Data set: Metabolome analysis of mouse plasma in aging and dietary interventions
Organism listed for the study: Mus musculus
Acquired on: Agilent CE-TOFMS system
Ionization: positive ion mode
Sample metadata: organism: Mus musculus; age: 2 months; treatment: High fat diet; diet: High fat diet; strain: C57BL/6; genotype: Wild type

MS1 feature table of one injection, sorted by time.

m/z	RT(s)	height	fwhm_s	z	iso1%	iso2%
84.959	654	2.5e3	6	-	-	-
67.475	655	2.2e3	4	-	-	-
97.171	656	5.4e3	85	-	-	-
66.606	656	4.5e3	5	-	-	-
297.245	659	2.6e3	20	-	-	-
83.149	659	2.5e3	10	-	-	-
183.216	659	2.4e3	3	-	-	-
66.945	659	3.4e3	9	-	-	-
385.298	662	2.4e3	10	-	-	-
165.013	663	2.6e3	25	-	-	-
429.320	663	2.2e3	55	-	-	-
67.541	663	2.2e3	7	-	-	-
66.568	665	4.9e3	7	-	-	-
153.035	668	6.4e3	11	-	-	-
267.234	668	2.3e3	12	-	-	-
64.877	669	2.3e3	4	-	-	-
67.484	669	2.3e3	9	-	-	-
66.028	671	9.2e3	4	-	-	-
83.149	671	2.6e3	5	-	-	-
66.230	672	8.7e3	9	-	-	-
116.997	674	4.6e3	10	-	-	-
135.027	674	3.0e3	26	-	-	-
64.979	674	2.8e3	9	-	-	-
164.984	675	2.4e3	25	-	-	-
66.888	675	3.5e3	7	-	-	-
90.057	676	2.3e3	5	-	-	-
66.531	677	5.1e3	5	-	-	-
67.493	677	2.2e3	6	-	-	-
51.106	677	2.4e3	31	-	-	-
67.025	678	3.4e3	11	-	-	-
183.211	678	2.4e3	57	-	-	-
93.053	679	3.3e3	7	-	-	-
64.794	679	2.2e3	4	-	-	-
68.998	680	5.6e3	93	-	-	-
123.056	681	5.5e3	4	-	-	-
64.019	681	2.9e3	5	-	-	-
107.069	682	3.7e3	5	-	-	-
147.041	682	3.7e3	495	-	-	-
66.893	683	3.6e3	7	-	-	-
164.992	684	2.3e3	4	-	-	-
116.986	685	3.9e3	5	-	-	-
68.018	687	3.8e3	5	-	-	-
67.602	687	2.2e3	6	-	-	-
297.245	688	3.2e3	24	-	-	-
457.353	689	3.3e3	239	-	-	-
97.211	689	2.5e3	7	-	-	-
153.035	689	6.1e3	17	-	-	-
203.078	689	2.3e3	19	-	-	-
64.019	690	2.8e3	4	-	-	-
170.094	691	8.1e3	5	-	-	-
107.072	691	4.1e3	35	-	-	-
623.034	691	2.5e3	1503	-	-	-
64.942	691	2.3e3	5	-	-	-
288.254	692	6.5e3	518	-	-	-
87.080	692	2.8e3	29	-	-	-
68.071	692	2.8e3	6	-	-	-
74.136	693	2.2e3	7	-	-	-
64.016	694	2.8e3	3	-	-	-
67.470	694	2.4e3	5	-	-	-
153.031	695	7.1e3	14	-	-	-
162.991	695	5.0e3	41	-	-	-
135.023	695	3.6e3	10	-	-	-
84.962	695	3.5e3	94	-	-	-
93.053	696	3.4e3	6	-	-	-
107.069	697	3.4e3	5	-	-	-
385.291	697	2.6e3	39	-	-	-
429.319	697	2.2e3	158	-	-	-
67.607	697	2.2e3	5	-	-	-
267.234	698	2.3e3	29	-	-	-
67.332	699	2.6e3	7	-	-	-
93.050	700	3.8e3	19	-	-	-
66.822	700	3.7e3	6	-	-	-
64.019	700	3.2e3	8	-	-	-
67.238	700	2.8e3	5	-	-	-
191.141	700	2.6e3	3	-	-	-
68.014	701	4.1e3	3	-	-	-
97.211	701	2.4e3	8	-	-	-
67.323	702	2.5e3	5	-	-	-
162.995	703	3.7e3	9	-	-	-
164.984	703	2.8e3	51	-	-	-
267.228	705	2.5e3	5	-	-	-
66.945	706	3.3e3	9	-	-	-
67.162	707	3.4e3	5	-	-	-
97.216	707	2.6e3	3	-	-	-
385.291	707	2.5e3	8	-	-	-
165.014	707	2.7e3	51	-	-	-
67.025	708	3.4e3	5	-	-	-
135.027	708	3.3e3	31	-	-	-
203.159	708	2.3e3	3	-	-	-
66.841	709	3.6e3	6	-	-	-
153.031	709	6.5e3	6	-	-	-
68.997	710	5.1e3	5	-	-	-
297.239	710	2.7e3	11	-	-	-
68.021	713	3.9e3	8	-	-	-
67.351	713	2.7e3	5	-	-	-
66.432	713	5.6e3	5	-	-	-
64.017	713	3.7e3	65	-	-	-
93.053	713	3.1e3	7	-	-	-
385.291	713	2.6e3	23	-	-	-
425.220	715	6.7e3	25	-	-	-
66.028	715	9.3e3	11	-	-	-
297.245	715	2.6e3	22	-	-	-
67.025	717	3.1e3	5	-	-	-
67.498	717	2.3e3	3	-	-	-
66.230	718	8.1e3	7	-	-	-
107.072	718	3.6e3	27	-	-	-
67.460	718	2.4e3	7	-	-	-
64.923	719	2.4e3	7	-	-	-
297.239	719	2.7e3	13	-	-	-
267.228	719	2.5e3	5	-	-	-
66.352	720	6.4e3	5	-	-	-
93.050	720	3.8e3	11	-	-	-
67.237	720	2.8e3	5	-	-	-
153.035	721	6.3e3	8	-	-	-
116.996	721	4.8e3	7	-	-	-
66.663	721	4.5e3	4	-	-	-
162.995	721	3.7e3	20	-	-	-
153.031	722	6.4e3	18	-	-	-
66.639	722	4.5e3	6	-	-	-
66.493	724	5.2e3	5	-	-	-
125.039	724	2.8e3	92	-	-	-
97.203	725	2.5e3	7	-	-	-
83.149	725	2.6e3	25	-	-	-
425.213	726	6.7e3	11	-	-	-
425.220	727	6.4e3	4	-	-	-
67.626	728	2.2e3	5	-	-	-
68.024	729	4.1e3	15	-	-	-
51.106	729	2.3e3	48	-	-	-
116.986	729	4.4e3	9	-	-	-
267.228	730	2.3e3	11	-	-	-
162.991	731	3.8e3	5	-	-	-
68.019	732	4.0e3	5	-	-	-
66.785	733	4.1e3	5	-	-	-
425.213	733	6.7e3	19	-	-	-
66.728	733	4.1e3	4	-	-	-
67.021	733	3.3e3	9	-	-	-
64.980	734	2.6e3	13	-	-	-
182.033	735	3.2e3	39	-	-	-
97.170	737	3.8e3	5	-	-	-
116.996	739	5.5e3	4	-	-	-
68.016	739	4.2e3	8	-	-	-
93.051	739	3.7e3	36	-	-	-
385.291	739	2.4e3	3	-	-	-
162.991	741	5.1e3	37	-	-	-
164.985	741	2.6e3	9	-	-	-
165.014	741	2.5e3	9	-	-	-
116.108	741	5.3e3	5	-	-	-
101.009	741	2.2e3	28	-	-	-
153.031	742	6.7e3	14	-	-	-
83.150	743	2.6e3	9	-	-	-
118.120	743	2.5e3	5	-	-	-
67.408	743	2.4e3	6	-	-	-
65.996	745	9.0e3	9	-	-	-
66.024	745	8.7e3	5	-	-	-
67.219	745	3.0e3	9	-	-	-
51.106	746	2.2e3	5	-	-	-
97.173	747	3.7e3	8	-	-	-
68.998	747	5.4e3	43	-	-	-
64.941	747	2.3e3	6	-	-	-
66.469	749	5.4e3	7	-	-	-
487.358	749	3.2e3	388	-	-	-
67.006	749	3.2e3	5	-	-	-
67.030	749	3.2e3	5	-	-	-
425.220	750	7.1e3	14	-	-	-
153.035	750	5.9e3	7	-	-	-
68.023	750	3.8e3	5	-	-	-
267.228	750	2.3e3	13	-	-	-
87.080	751	2.8e3	60	-	-	-
385.291	751	2.6e3	59	-	-	-
197.224	751	2.3e3	8	-	-	-
116.991	751	4.9e3	5	-	-	-
66.766	753	3.8e3	7	-	-	-
66.493	753	5.3e3	4	-	-	-
135.023	753	3.3e3	6	-	-	-
183.211	753	2.5e3	35	-	-	-
425.212	755	6.5e3	4	-	-	-
67.361	755	2.5e3	4	-	-	-
107.072	755	3.8e3	26	-	-	-
182.033	756	3.3e3	149	-	-	-
66.249	757	7.8e3	7	-	-	-
377.329	759	3.4e3	120	-	-	-
267.228	759	2.3e3	3	-	-	-
116.997	760	4.3e3	5	-	-	-
67.214	760	3.1e3	4	-	-	-
66.230	761	8.2e3	7	-	-	-
68.997	761	5.4e3	18	-	-	-
118.061	761	2.7e3	4	-	-	-
64.980	761	2.7e3	9	-	-	-
197.229	761	2.3e3	97	-	-	-
66.024	762	9.0e3	9	-	-	-
107.069	762	3.9e3	7	-	-	-
118.086	762	2.4e3	6	-	-	-
425.213	763	6.2e3	11	-	-	-
66.945	763	3.2e3	11	-	-	-
153.035	763	5.8e3	15	-	-	-
66.610	763	4.5e3	7	-	-	-
93.053	763	3.4e3	9	-	-	-
297.239	765	2.7e3	11	-	-	-
84.077	765	2.5e3	79	-	-	-
69.000	767	5.1e3	19	-	-	-
